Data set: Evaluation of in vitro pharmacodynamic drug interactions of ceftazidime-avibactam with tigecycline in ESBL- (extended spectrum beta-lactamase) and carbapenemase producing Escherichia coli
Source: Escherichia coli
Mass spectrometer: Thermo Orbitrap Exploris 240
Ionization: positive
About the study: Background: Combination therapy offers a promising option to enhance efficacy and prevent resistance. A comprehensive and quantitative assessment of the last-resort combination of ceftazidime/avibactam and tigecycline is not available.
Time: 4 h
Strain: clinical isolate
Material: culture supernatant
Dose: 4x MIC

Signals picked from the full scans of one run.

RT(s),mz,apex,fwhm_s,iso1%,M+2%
573,261.0902,3.8e6,6,11,7
573,431.2133,1.7e6,16,22,-
573,375.1695,6.8e5,8,-,-
574,475.2394,1.8e6,13,26,-
574,276.1551,5.1e5,11,-,-
575,449.2140,3.0e6,7,22,-
575,495.2557,9.6e5,14,26,-
575,642.3083,9.6e5,9,31,-
575,487.2031,9.2e5,6,28,-
575,315.1772,8.0e5,7,-,-
576,244.1290,5.2e6,8,10,-
576,150.0581,4.3e6,10,-,-
576,465.2010,4.0e6,8,22,4
576,558.2875,2.7e6,8,25,7
576,373.2555,2.4e6,11,16,-
576,120.0806,2.1e6,74,-,-
576,189.1232,1.9e6,14,9,-
576,302.1820,1.8e6,9,16,-
576,506.2967,1.1e6,18,-,-
576,459.2447,8.5e5,7,24,-
576,104.0527,6.2e5,32,-,-
577,180.0865,1.8e6,7,7,-
577,362.1919,1.5e6,8,17,-
578,303.1296,8.2e5,9,-,-
578,721.3137,6.6e5,11,-,-
578,387.1872,6.4e5,9,15,-
578,354.0785,6.2e5,6,-,-
579,736.3611,2.8e6,14,39,11
579,301.0825,1.4e6,9,-,-
579,265.0850,1.0e6,7,-,-
579,350.1377,6.1e5,9,-,-
579,148.0603,6.0e5,9,-,-
580,758.3433,5.0e5,12,-,-
581,355.1972,2.5e6,11,16,-
581,239.1024,2.4e6,6,16,-
581,488.2346,1.0e6,7,22,-
581,656.3239,8.6e5,10,37,-
581,543.2766,8.2e5,11,-,-
581,380.1482,6.3e5,7,-,-
581,536.2373,5.9e5,5,25,-
582,247.1287,4.8e6,8,-,-
582,318.1656,2.5e6,17,-,-
582,416.2137,1.2e6,10,19,-
582,289.1502,6.5e5,12,-,-
582,227.1389,6.2e5,21,-,-
582,416.2864,5.5e5,9,25,-
583,244.1654,1.6e6,15,19,-
583,501.3138,1.0e6,9,17,-
583,258.1353,9.7e5,6,-,-
583,704.3924,6.2e5,7,38,-
584,575.3028,7.4e5,6,27,-
585,241.1181,1.4e6,6,-,-
585,259.1418,9.6e5,6,-,-
585,534.3027,5.3e5,7,-,-
586,511.2504,3.7e6,33,-,-
586,328.1976,2.0e6,6,21,-
586,203.1137,1.8e6,6,-,-
586,267.1085,1.4e6,7,-,-
586,430.1929,8.9e5,6,-,-
586,560.3032,7.7e5,6,32,-
586,342.1657,6.9e5,6,-,-
586,405.1970,5.4e5,8,-,-
587,331.1721,1.9e6,6,-,-
587,553.8006,1.6e6,25,81,-
587,206.1021,1.4e6,8,-,-
587,344.1813,8.6e5,7,-,-
587,387.2877,7.5e5,11,-,-
588,287.1710,4.0e6,10,15,-
588,357.1878,2.4e6,7,17,-
588,388.2681,1.3e6,10,-,-
588,311.1347,1.0e6,7,17,-
588,301.1504,7.7e5,9,23,30
588,630.3079,6.5e5,7,24,-
588,193.6298,6.0e5,4,-,-
589,288.2027,4.4e6,8,14,-
589,536.3183,1.1e6,10,39,-
589,243.1450,9.2e5,7,-,-
589,427.1820,8.6e5,6,-,-
589,404.1926,5.9e5,7,-,-
589,352.2340,5.2e5,7,-,-
589,192.0865,5.0e5,7,-,-
590,203.1025,2.3e6,8,11,-
590,303.1659,1.7e6,8,-,-
590,598.3185,1.0e6,11,33,-
590,72.0806,4.9e6,7,-,-
590,269.1642,1.9e6,8,-,-
590,304.1499,1.2e6,7,16,-
590,274.1395,8.1e5,11,-,-
591,246.1446,2.1e6,9,14,-
591,186.1235,1.6e6,7,-,-
591,617.3604,7.7e5,10,36,-
592,465.2008,2.6e6,7,17,-
592,616.2925,1.8e6,7,28,-
592,626.3132,1.1e6,16,34,-
592,275.1234,8.5e5,8,19,-
592,410.1917,7.1e5,8,22,-
592,129.0656,6.0e5,8,-,-
593,265.0851,3.4e6,7,11,-
593,298.1870,1.8e6,12,18,-
594,370.1581,1.1e6,9,17,-
